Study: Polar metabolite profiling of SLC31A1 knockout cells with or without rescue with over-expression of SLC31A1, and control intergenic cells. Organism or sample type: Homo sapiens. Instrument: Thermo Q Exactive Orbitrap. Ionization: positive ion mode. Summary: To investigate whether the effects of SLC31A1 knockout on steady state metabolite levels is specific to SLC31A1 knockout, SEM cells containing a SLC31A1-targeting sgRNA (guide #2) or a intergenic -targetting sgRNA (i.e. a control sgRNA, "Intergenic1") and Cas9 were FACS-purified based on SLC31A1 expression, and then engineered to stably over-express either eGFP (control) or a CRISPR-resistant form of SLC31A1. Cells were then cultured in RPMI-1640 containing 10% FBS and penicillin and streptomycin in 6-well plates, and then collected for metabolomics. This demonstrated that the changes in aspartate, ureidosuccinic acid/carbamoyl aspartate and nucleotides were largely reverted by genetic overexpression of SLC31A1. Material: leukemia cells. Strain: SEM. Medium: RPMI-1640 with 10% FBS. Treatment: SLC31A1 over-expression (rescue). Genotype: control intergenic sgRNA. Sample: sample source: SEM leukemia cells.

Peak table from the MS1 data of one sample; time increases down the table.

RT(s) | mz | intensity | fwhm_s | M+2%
345 | 221.115 | 3.2e5 | 37 | -
347 | 128.082 | 2.9e6 | 27 | -
347 | 105.074 | 2.9e6 | 21 | -
347 | 288.192 | 2.3e6 | 6 | -
347 | 74.097 | 1.9e6 | 8 | -
347 | 95.060 | 1.7e6 | 33 | -
347 | 144.982 | 1.5e6 | 8 | -
347 | 154.990 | 1.1e6 | 16 | -
347 | 106.086 | 1.1e6 | 6 | -
347 | 130.123 | 9.8e5 | 13 | -
347 | 134.118 | 7.2e5 | 14 | -
347 | 146.980 | 6.1e5 | 8 | -
347 | 185.165 | 5.1e5 | 13 | -
347 | 196.017 | 3.7e5 | 13 | -
347 | 199.181 | 3.6e5 | 32 | -
349 | 118.090 | 1.2e6 | 10 | -
349 | 139.074 | 1.1e6 | 22 | -
349 | 98.047 | 9.9e5 | 10 | -
349 | 236.151 | 4.0e5 | 29 | -
349 | 137.090 | 3.1e5 | 72 | -
350 | 94.053 | 1.5e6 | 8 | -
350 | 84.044 | 5.0e5 | 46 | -
350 | 100.039 | 4.5e5 | 33 | -
352 | 98.068 | 5.9e5 | 37 | -
352 | 123.075 | 5.2e5 | 67 | -
352 | 80.050 | 3.7e5 | 40 | -
353 | 92.110 | 3.7e6 | 16 | -
353 | 115.087 | 2.6e6 | 29 | -
353 | 102.066 | 1.6e6 | 25 | -
353 | 75.055 | 9.5e5 | 11 | -
353 | 87.100 | 6.2e5 | 21 | -
353 | 132.077 | 4.2e5 | 14 | -
353 | 143.093 | 3.9e5 | 30 | -
353 | 213.135 | 3.2e5 | 24 | -
355 | 255.044 | 1.4e6 | 6 | -
358 | 98.075 | 5.8e5 | 19 | -
360 | 630.050 | 2.5e6 | 27 | -
360 | 99.079 | 1.5e6 | 13 | -
360 | 86.073 | 1.3e6 | 24 | -
360 | 218.110 | 7.8e5 | 48 | -
